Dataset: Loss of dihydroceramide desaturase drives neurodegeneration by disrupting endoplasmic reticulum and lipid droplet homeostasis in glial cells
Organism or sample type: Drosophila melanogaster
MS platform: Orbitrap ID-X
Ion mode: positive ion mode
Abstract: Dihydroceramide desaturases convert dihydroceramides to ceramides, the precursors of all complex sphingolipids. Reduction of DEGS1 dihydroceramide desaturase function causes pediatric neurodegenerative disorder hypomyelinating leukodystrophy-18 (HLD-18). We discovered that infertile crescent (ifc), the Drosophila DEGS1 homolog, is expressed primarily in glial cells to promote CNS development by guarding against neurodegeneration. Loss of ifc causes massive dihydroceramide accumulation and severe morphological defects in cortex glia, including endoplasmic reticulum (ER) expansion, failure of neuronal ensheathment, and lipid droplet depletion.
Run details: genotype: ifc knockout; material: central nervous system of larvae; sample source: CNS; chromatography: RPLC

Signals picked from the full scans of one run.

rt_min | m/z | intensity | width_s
3.16 | 518.369 | 6.3e4 | 4
3.16 | 905.523 | 5.7e4 | 5
3.17 | 369.084 | 6.9e4 | 8
3.18 | 573.375 | 3.9e4 | 4
3.19 | 305.168 | 1.7e5 | 5
3.19 | 861.497 | 1.7e5 | 4
3.19 | 845.523 | 1.4e5 | 4
3.19 | 567.293 | 1.3e5 | 4
3.19 | 556.442 | 5.4e4 | 7
3.22 | 474.343 | 4.3e4 | 4
3.22 | 484.385 | 2.8e5 | 8
3.22 | 817.471 | 1.8e5 | 4
3.22 | 801.497 | 1.5e5 | 5
3.22 | 512.416 | 9.2e4 | 8
3.22 | 523.267 | 6.4e4 | 4
3.22 | 823.553 | 4.2e4 | 6
3.23 | 572.416 | 5.2e4 | 5
3.23 | 866.620 | 4.9e4 | 4
3.27 | 528.390 | 6.9e4 | 5
3.28 | 757.471 | 2.6e5 | 5
3.28 | 463.267 | 2.2e5 | 5
3.28 | 468.390 | 1.2e5 | 9
3.28 | 822.594 | 7.8e4 | 3
3.28 | 779.526 | 7.1e4 | 4
3.28 | 808.578 | 4.0e4 | 5
3.28 | 484.363 | 8.4e4 | 4
3.28 | 415.289 | 7.7e4 | 5
3.28 | 810.686 | 6.0e4 | 3
3.29 | 440.358 | 2.3e5 | 10
3.29 | 419.240 | 1.3e5 | 4
3.32 | 638.809 | 1.6e5 | 6
3.32 | 370.259 | 8.6e4 | 4
3.32 | 300.876 | 7.6e4 | 5
3.32 | 660.791 | 7.3e4 | 5
3.32 | 202.925 | 7.3e4 | 5
3.32 | 560.822 | 5.6e4 | 2
3.32 | 322.858 | 4.9e4 | 6
3.32 | 520.340 | 4.2e4 | 3
3.33 | 424.363 | 1.9e5 | 9
3.33 | 778.567 | 1.7e5 | 5
